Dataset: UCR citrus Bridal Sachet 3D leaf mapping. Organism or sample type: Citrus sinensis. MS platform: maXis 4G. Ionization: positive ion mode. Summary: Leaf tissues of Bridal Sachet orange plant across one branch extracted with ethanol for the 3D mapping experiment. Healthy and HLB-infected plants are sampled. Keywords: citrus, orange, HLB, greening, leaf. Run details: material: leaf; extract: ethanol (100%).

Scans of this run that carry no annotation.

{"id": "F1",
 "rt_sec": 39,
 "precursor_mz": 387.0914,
 "mass": [117.0350,120.0822,128.0660,145.0307,146.0312,149.0589,163.0346,166.9452,177.0542,178.0560,179.0515,217.1195,226.0841,247.0814,253.9816,268.9776,299.0161,305.0613,308.0416,313.1848,342.1358,362.0259,368.1333,385.1298],
 "abundance": [75,54,66,278,130,196,305,72,999,115,63,60,60,78,85,51,63,51,51,66,54,60,48,69]}

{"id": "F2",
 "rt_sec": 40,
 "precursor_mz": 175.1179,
 "mass": [88.0734,102.0206,116.0698,117.0289,120.0778,121.0953,125.9835,133.0662,134.0389,135.0656,136.9291,142.0083,142.9649,145.0280,149.0544,151.0207,157.0295,157.0503,157.0798,159.9734,160.0782,164.9421,166.0547,170.0173,171.0215,175.1169],
 "abundance": [37,39,62,55,59,48,37,45,34,55,41,64,37,266,59,45,39,43,23,43,75,32,27,54,43,999]}

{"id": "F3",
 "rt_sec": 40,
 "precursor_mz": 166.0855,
 "mass": [93.0649,103.0539,107.0447,120.0791,121.0827,128.9360,131.0519,139.9918,149.0581,150.0923,162.0067,166.0837],
 "abundance": [41,55,58,999,110,43,122,46,175,31,41,804]}

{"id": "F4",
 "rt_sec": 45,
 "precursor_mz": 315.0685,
 "mass": [101.0169,105.0333,106.0410,106.9110,121.0266,123.0443,147.0313,149.0618,187.1014,193.0339,195.0538,196.0704,226.0405,226.1277,233.1011,250.9485,279.0504,297.0586,298.0674],
 "abundance": [53,999,85,39,59,168,95,112,99,69,79,99,76,79,105,49,49,46,53]}

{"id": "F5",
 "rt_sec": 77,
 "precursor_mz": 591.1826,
 "mass": [118.0595,132.0794,143.0733,144.0816,146.0585,147.0655,159.0926,170.0608,177.0560,188.0714,189.0710,191.0645,205.0169,205.0974,206.0984,271.0504,334.0474],
 "abundance": [43,62,32,37,112,42,56,36,44,999,92,21,22,980,106,22,23]}

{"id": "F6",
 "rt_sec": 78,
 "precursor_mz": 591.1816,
 "mass": [105.0307,118.0663,144.0786,146.0600,159.0833,177.0535,188.0711,189.0757,205.0963,206.1006,390.1443,456.2476],
 "abundance": [21,52,55,201,37,38,999,100,698,58,23,23]}

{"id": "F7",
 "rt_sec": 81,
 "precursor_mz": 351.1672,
 "mass": [81.0322,84.0844,85.0270,85.0628,105.0359,105.0902,114.1009,118.0313,134.0522,136.0856,145.0284,145.0487,146.0332,149.0583,168.0292,169.1128,171.0980,175.1200,176.1192,177.0538,178.0566,179.0641,186.1334,188.0387,190.0373,195.0742,197.0167,202.0894,229.0859,238.9935,249.0618,279.1578,309.0136,314.2031,335.1092,351.1687],
 "abundance": [37,46,35,34,34,40,43,34,37,41,257,63,47,52,37,40,35,188,40,659,110,49,24,34,28,32,46,29,50,26,40,29,29,31,28,999]}

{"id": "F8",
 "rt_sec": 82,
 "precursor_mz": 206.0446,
 "mass": [91.0556,98.9756,105.0316,132.0449,146.0590,160.0371,178.0526,179.0511,188.0377,188.0680,206.0425],
 "abundance": [114,238,124,114,134,75,372,160,176,183,999]}

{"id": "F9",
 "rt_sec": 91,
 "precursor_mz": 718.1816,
 "mass": [105.0315,117.0334,145.0290,146.0393,151.0214,177.0540,178.0584,199.0380,233.0185,297.0595,315.0730,337.0450,387.0953,404.1170,409.0738],
 "abundance": [108,21,173,23,21,999,134,34,44,52,23,36,32,35,119]}

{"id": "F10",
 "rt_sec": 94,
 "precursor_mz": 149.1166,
 "mass": [91.0532,91.0737,117.0903,118.0843,120.0736,123.1190,134.0746,135.0420,145.0270,149.1186],
 "abundance": [222,101,562,126,84,88,126,88,277,999]}

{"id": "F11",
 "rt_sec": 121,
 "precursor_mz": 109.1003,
 "mass": [81.0685,109.1007],
 "abundance": [203,999]}

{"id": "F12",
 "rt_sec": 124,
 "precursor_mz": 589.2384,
 "mass": [99.0449,109.0268,133.0820,147.0427,153.0554,161.0806,166.0662,168.1074,175.0406,176.0446,176.0712,179.0715,181.1067,193.0526,199.1132,207.0651,221.1275,255.0585,259.0875,312.0944,332.1547,351.1064,364.0514,369.1191,377.1525,397.0861,412.0786,430.1790,441.1187,478.4056,501.1141,544.1791,587.0897,587.1259,587.2653,589.2378],
 "abundance": [16,16,24,21,18,23,17,18,102,26,159,45,17,20,18,344,186,20,16,22,20,83,24,25,18,18,17,38,21,20,20,19,19,25,34,999]}

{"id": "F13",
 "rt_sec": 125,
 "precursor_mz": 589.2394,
 "mass": [85.0297,121.0588,125.0117,137.0630,148.0387,173.1276,175.0390,176.0377,176.0723,177.0596,177.0867,179.0722,183.0680,185.0904,201.0728,207.0622,208.0679,221.1261,229.1413,261.1440,279.1457,331.1345,341.6819,363.1433,417.2118,431.1264,453.1759,464.2383,501.1229,540.1860,583.5311,587.1079,587.1389,587.2168,587.2928,589.2384],
 "abundance": [14,23,13,14,16,14,70,22,93,16,26,14,12,15,15,111,26,66,22,18,12,14,15,13,13,13,14,13,14,15,14,19,29,18,37,999]}

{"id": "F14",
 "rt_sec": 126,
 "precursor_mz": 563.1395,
 "mass": [85.0277,145.0291,147.0349,151.0425,159.0329,159.1151,175.0398,176.0390,177.0576,193.1082,199.0215,201.0468,207.0668,208.0671,208.0997,209.0365,245.0283,246.0334,253.0907,268.1458,269.0732,273.0601,291.0343,293.0819,294.0811,309.0794,317.1864,325.1012,325.1213,337.1775,353.1105,369.1237,370.1295,373.2181,518.1512,545.1232],
 "abundance": [213,103,157,157,85,97,341,113,182,94,229,94,999,122,141,125,316,138,94,119,100,88,520,373,128,188,125,122,157,103,141,113,106,125,88,128]}

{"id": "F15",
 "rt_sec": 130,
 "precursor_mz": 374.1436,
 "mass": [85.0269,91.0528,97.0266,105.0177,109.0225,127.0369,145.0485,147.0290,163.0623,177.0085,181.0658,189.0393,195.0648,199.1350,213.0387,227.1766,231.0487,235.0949,243.0980,247.0516,248.0784,249.0605,260.1621,266.0863,269.0518,303.0799,321.0965,321.1235,327.0757,332.0800,339.0992,339.2572,369.0606,369.0851,372.1271,374.1476],
 "abundance": [205,999,100,251,84,475,372,105,51,47,98,170,138,47,130,60,547,84,48,68,67,466,70,88,54,66,114,77,94,131,215,47,74,48,61,829]}

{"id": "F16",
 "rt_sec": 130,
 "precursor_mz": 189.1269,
 "mass": [131.0843,133.0989,145.0996,153.0655,158.0055,171.1198,189.1288],
 "abundance": [63,55,135,66,78,104,999]}

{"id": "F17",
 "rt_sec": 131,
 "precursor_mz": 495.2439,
 "mass": [91.0506,93.0681,110.0680,121.0642,121.1001,133.0734,139.1013,148.0752,149.0723,149.0979,150.0940,161.0770,167.0886,167.1076,168.0951,177.0621,178.0265,191.1189,207.0642,209.0545,215.0279,219.1331,219.9482,236.0944,265.1217,289.0509,293.1365,311.1507,312.1536,381.4589,439.1066,459.2271,477.2020,478.2602,492.6611,495.2415],
 "abundance": [121,107,80,200,450,93,74,88,82,340,74,88,71,217,99,115,132,77,148,71,85,82,71,80,148,560,99,999,77,93,91,77,145,82,74,401]}

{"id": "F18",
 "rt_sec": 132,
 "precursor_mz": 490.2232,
 "mass": [87.0545,100.0458,102.0631,119.0410,119.0825,121.0668,123.1144,127.0375,133.0907,145.0267,147.0688,147.1154,149.0564,150.0603,152.1066,163.0728,177.0555,178.0611,189.1283,190.1325,198.1427,207.1319,225.1507,235.0602,271.0806,285.1568,292.0847,316.1675,321.1005,329.1151,339.1078,358.1457,411.1490,487.2295,488.2043,488.2662],
 "abundance": [47,44,45,47,44,146,71,116,77,213,75,113,58,66,296,71,999,136,318,67,47,165,122,44,42,45,45,60,111,47,174,49,50,53,47,99]}

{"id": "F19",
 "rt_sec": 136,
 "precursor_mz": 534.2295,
 "mass": [89.0560,121.0669,121.1068,127.0769,133.0852,136.1188,139.1091,147.0332,149.0993,152.0442,152.1048,153.0738,164.0452,166.1229,173.0387,173.1299,175.0361,191.0787,207.0621,208.0643,209.0603,211.1370,221.0810,225.1510,229.1435,249.0635,275.0099,308.0742,314.1612,333.1263,351.1005,369.1151,483.2742,519.5071,532.2497,534.2280],
 "abundance": [136,53,42,48,50,59,55,83,57,65,42,61,48,55,44,44,131,59,479,81,61,57,59,42,100,44,52,46,61,46,65,46,57,53,57,999]}

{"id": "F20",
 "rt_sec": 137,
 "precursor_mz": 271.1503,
 "mass": [180.0369,181.0578,226.0689,241.0909,247.0770,257.1244,259.0484,269.1333,271.1510],
 "abundance": [27,30,41,27,27,31,27,30,999]}

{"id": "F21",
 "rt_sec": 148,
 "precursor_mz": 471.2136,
 "mass": [97.0623,105.0333,109.0311,121.1102,132.0818,141.0863,147.0500,149.0855,160.0808,168.0610,177.0508,184.0696,185.1558,208.0719,209.1539,223.1319,225.1507,229.1051,231.0506,242.9867,243.0875,251.1348,252.0451,263.1484,269.0330,271.1443,304.0366,322.0078,325.0749,344.0365,389.7300,420.0697,426.1458,449.0862,452.1432,471.2131],
 "abundance": [51,204,71,51,55,57,47,55,259,45,45,44,53,85,49,45,85,44,47,55,49,79,57,67,55,42,59,47,47,47,49,45,99,61,61,999]}

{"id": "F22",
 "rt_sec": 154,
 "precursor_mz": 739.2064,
 "mass": [83.0845,103.0433,119.0492,127.0436,147.0421,163.0675,175.0396,175.0802,178.0645,181.0790,195.0769,206.0481,207.0085,207.0641,208.0693,219.0727,219.1061,220.0647,229.0936,247.0504,262.0706,276.0584,287.0569,295.0612,310.0857,317.0661,337.0766,351.1020,353.0835,369.0948,385.0704,428.1342,433.0932,433.1543,551.2208,736.2424],
 "abundance": [32,48,94,34,128,32,195,32,30,44,33,32,43,999,157,30,30,58,32,32,30,30,50,32,43,34,36,36,102,70,36,182,32,36,36,63]}

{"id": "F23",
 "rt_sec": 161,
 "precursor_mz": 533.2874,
 "mass": [89.0552,105.0329,109.0267,117.0557,119.0495,137.0582,145.0273,147.0274,147.0446,157.0946,163.0599,173.0257,176.0307,177.0541,190.1091,191.1061,202.0479,207.0665,226.9844,227.0808,297.1015,311.1681,355.1281,369.0981,382.1169,454.2135,455.2989,472.0783,482.5424,498.1831,510.2234,517.2839,517.3180,520.1962,531.2886,533.2832],
 "abundance": [65,121,65,68,68,106,103,59,74,62,109,86,68,328,68,68,92,287,59,71,62,98,65,148,65,77,68,109,86,62,83,92,127,65,74,999]}

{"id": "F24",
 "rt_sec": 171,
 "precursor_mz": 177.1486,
 "mass": [99.0768,101.0990,117.0333,117.0750,117.0924,135.1180,141.1258,145.0289,146.0465,158.0006,177.1475],
 "abundance": [194,566,955,194,301,212,150,999,203,221,610]}

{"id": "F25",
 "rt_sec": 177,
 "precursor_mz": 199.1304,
 "mass": [131.0436,133.0985,156.1360,176.0125,183.1514,184.1520,199.1299],
 "abundance": [25,36,113,33,369,41,999]}

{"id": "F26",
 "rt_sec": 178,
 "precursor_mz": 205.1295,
 "mass": [81.0681,83.0501,85.0675,89.0275,91.0526,95.0839,121.0630,121.0891,121.1049,132.0234,147.0432,149.0572,158.0526,160.0389,163.0806,164.1212,175.0427,178.1225,179.1222,187.0393,187.1066],
 "abundance": [211,830,507,380,338,366,225,239,422,408,999,225,338,479,338,408,591,718,563,253,281]}

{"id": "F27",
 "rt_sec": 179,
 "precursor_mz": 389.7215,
 "mass": [79.0526,86.0950,105.0639,113.0581,113.0728,135.0376,149.0685,152.1274,159.0927,164.1187,168.1203,179.1270,182.0892,205.1308,247.9952,249.1302,254.1319,254.1614,268.1785,272.1882,272.7907,278.0826,291.6780,298.1622,340.2048,340.7153,341.7049,351.2213,354.7117,355.2144,375.7222,376.2251,376.7283,377.2226,381.2036,389.7212],
 "abundance": [47,118,40,41,47,48,41,41,59,55,60,47,43,40,40,92,67,119,45,52,43,40,50,102,93,60,38,55,66,43,244,145,168,38,40,999]}

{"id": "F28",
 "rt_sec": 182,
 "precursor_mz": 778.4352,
 "mass": [126.0931,141.1015,153.0215,166.0580,167.0641,169.0649,191.0809,207.0667,208.0654,209.0719,212.1384,227.1245,240.0664,247.1559,254.1601,281.0777,299.0874,308.1623,315.0800,323.0923,351.2040,357.1748,368.1332,380.1827,492.2739,520.2391,533.3339,556.1972,563.2789,637.3809,649.1542,750.4319,751.3970,757.2958,762.4193,778.4359],
 "abundance": [55,60,55,53,60,55,60,178,45,58,45,51,56,58,73,53,53,47,51,47,55,60,67,118,76,62,49,47,45,45,71,89,55,55,75,999]}

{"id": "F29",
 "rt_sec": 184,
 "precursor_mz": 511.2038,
 "mass": [109.0280,127.0376,140.0710,145.0233,147.0924,174.0727,177.0520,191.0818,199.1240,203.0786,207.0669,215.1225,246.1308,267.1655,289.1181,292.1906,306.1382,307.1263,311.1534,338.0683,350.1278,377.0497,384.1063,389.1695,407.1350,427.0161,450.1919,451.1670,452.1761,454.2022,476.1754,491.2100,494.1736,495.1418,495.1883,511.1986],
 "abundance": [58,54,48,94,66,52,469,132,50,59,40,51,63,48,51,48,58,265,51,51,61,51,47,96,44,44,57,166,166,43,94,46,999,57,133,59]}

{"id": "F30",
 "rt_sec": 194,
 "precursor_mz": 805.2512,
 "mass": [122.1079,145.0323,153.0149,154.0241,177.0544,181.0602,188.0682,192.1102,207.0346,210.0722,230.0780,245.0795,252.9984,253.0868,255.0627,255.0981,256.0661,263.0782,270.0895,271.0959,279.0629,283.0984,292.0685,297.0832,311.0886,329.1004,330.1060,331.0890,401.1588,409.1134,497.1391,498.1264,587.7551,643.1993,801.3923,802.3580],
 "abundance": [34,38,33,37,46,34,39,37,42,44,36,36,39,234,130,53,34,42,279,79,94,145,34,69,69,999,268,54,34,42,81,41,37,52,46,42]}

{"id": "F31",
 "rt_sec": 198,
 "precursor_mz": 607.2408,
 "mass": [81.0390,119.0510,127.0356,145.0198,147.0407,147.0815,150.0926,162.0321,170.0771,175.0375,176.0412,179.0648,179.0822,195.9854,203.0900,207.0657,208.0709,211.1474,225.0757,229.0072,230.1184,263.1539,280.1357,286.0458,287.0476,301.0735,304.0810,351.1011,359.1283,365.0450,369.1178,463.1161,571.1287],
 "abundance": [24,47,27,24,71,23,23,30,24,217,38,24,25,22,24,999,107,22,29,25,24,29,41,46,29,140,24,29,20,24,238,35,24]}

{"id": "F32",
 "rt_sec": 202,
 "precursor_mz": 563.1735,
 "mass": [103.0358,119.0565,145.0266,147.0439,147.0664,149.0595,175.0389,176.0409,177.0229,177.0547,179.0711,179.0994,191.0049,195.1124,207.0288,207.0672,208.0675,235.0939,239.0926,257.0828,263.2365,275.1933,281.2422,293.0262,311.1505,347.0724,351.1057,354.0583,369.1195,370.1239,376.0785,383.1043,413.1835,417.1361,451.1073,560.2986],
 "abundance": [39,35,24,51,49,36,222,54,36,207,25,23,25,27,25,999,135,31,32,30,36,29,25,27,44,32,95,30,175,30,31,29,27,25,37,43]}

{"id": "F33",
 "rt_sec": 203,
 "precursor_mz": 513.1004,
 "mass": [75.0430,121.0645,133.0850,145.0315,149.0572,149.0982,150.0647,173.1289,177.0540,178.0573,178.1618,198.0282,199.0385,202.0123,211.1434,215.0180,217.9881,219.1301,221.1362,223.1301,232.0037,241.0988,247.1354,265.1583,279.0930,293.1357,331.1092,337.0545,372.0429,391.0791,435.0771,480.2303,485.6524,492.1912,510.2744,513.1039],
 "abundance": [87,56,53,155,65,87,56,96,501,152,74,99,68,71,49,108,71,80,71,53,62,71,142,59,65,56,65,387,111,53,71,68,96,74,65,999]}

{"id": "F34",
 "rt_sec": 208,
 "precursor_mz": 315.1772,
 "mass": [105.0332,110.9725,145.0251,149.0601,177.0449,178.1627,186.0485,207.0556,250.9998,255.9964,294.2568,313.2469,315.1788],
 "abundance": [81,49,65,150,65,138,53,134,118,53,69,85,999]}

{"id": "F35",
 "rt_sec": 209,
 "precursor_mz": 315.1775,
 "mass": [95.0477,149.0575,177.0506,193.0321,194.0459,203.0398,235.9911,246.1206,250.9898,299.1037,302.0343,315.1801],
 "abundance": [54,189,131,77,80,77,86,128,77,58,99,999]}

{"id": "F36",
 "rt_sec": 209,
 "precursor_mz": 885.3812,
 "mass": [119.0472,134.0600,146.0607,147.0592,157.1000,177.0501,185.0935,189.1078,215.0859,215.1237,216.0626,234.0945,243.1135,254.1132,257.0204,261.1201,276.0923,286.1545,287.2405,300.1199,305.1434,307.1179,330.1464,352.0630,378.1433,385.1603,410.1242,419.2001,435.1818,450.1435,501.2056,634.7784,651.8625,781.3738,883.1942,885.3784],
 "abundance": [38,69,102,38,158,61,135,48,51,49,47,51,107,38,42,40,59,126,41,40,47,55,126,41,41,47,44,41,47,44,42,45,42,42,47,999]}

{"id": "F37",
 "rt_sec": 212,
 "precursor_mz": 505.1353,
 "mass": [81.0677,108.0709,111.0767,131.0911,132.0883,134.0373,145.0278,146.0363,147.1205,149.0630,159.0278,173.1009,175.0390,177.0274,177.0534,178.0595,179.1378,189.0046,203.1767,207.1661,221.1567,221.1781,231.0500,237.1430,239.1597,241.1948,258.0729,278.8397,284.1667,297.1353,307.0930,311.1432,319.0775,378.6681,400.1208,486.2648],
 "abundance": [31,27,28,33,57,29,256,54,47,96,31,34,28,56,999,126,32,27,103,33,34,28,40,29,55,37,96,31,37,34,33,36,37,33,47,33]}

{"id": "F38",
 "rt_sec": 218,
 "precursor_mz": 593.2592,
 "mass": [95.0844,107.0776,119.0469,147.0304,147.0537,154.0467,175.0390,176.0406,179.1755,207.0673,207.1249,208.0677,209.0743,212.0126,235.1500,237.1240,247.0958,256.2227,298.1312,347.2604,348.0934,351.1130,366.0724,366.9861,367.1629,369.1411,370.1100,378.0356,392.0826,413.2879,447.0723,460.2757,493.1675,523.7184,537.2420,590.2168],
 "abundance": [72,40,84,79,70,60,428,39,49,999,39,184,46,46,40,40,75,51,40,68,44,53,46,42,42,135,39,60,44,40,61,39,53,53,42,60]}

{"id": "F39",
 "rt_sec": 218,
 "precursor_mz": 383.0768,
 "mass": [105.0324,106.0361,117.0916,145.1041,175.1332,193.1589,197.1265,207.1436,218.9924,219.1140,219.1431,235.1223,251.1833,257.1810,266.2110,267.0974,308.0692,331.1136,353.1057,363.1360,364.1465,366.4121,367.2714,368.2283,368.2623,369.2663,383.0807],
 "abundance": [999,106,165,42,118,43,38,57,24,36,57,28,38,50,35,40,43,31,23,24,42,28,282,45,67,31,225]}

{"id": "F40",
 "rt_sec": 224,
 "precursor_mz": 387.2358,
 "mass": [119.0827,127.0354,145.0295,201.0025,213.1683,251.1071,269.1313,276.9944,285.1161,288.0638,295.0239,316.0525,316.0734,331.0817,336.2084,340.1281,368.2465,369.1019,369.2673,370.2769,371.1200,373.3914,385.1985,387.2365],
 "abundance": [34,24,24,46,31,19,33,13,26,17,16,25,25,84,28,35,25,24,18,16,21,15,24,999]}
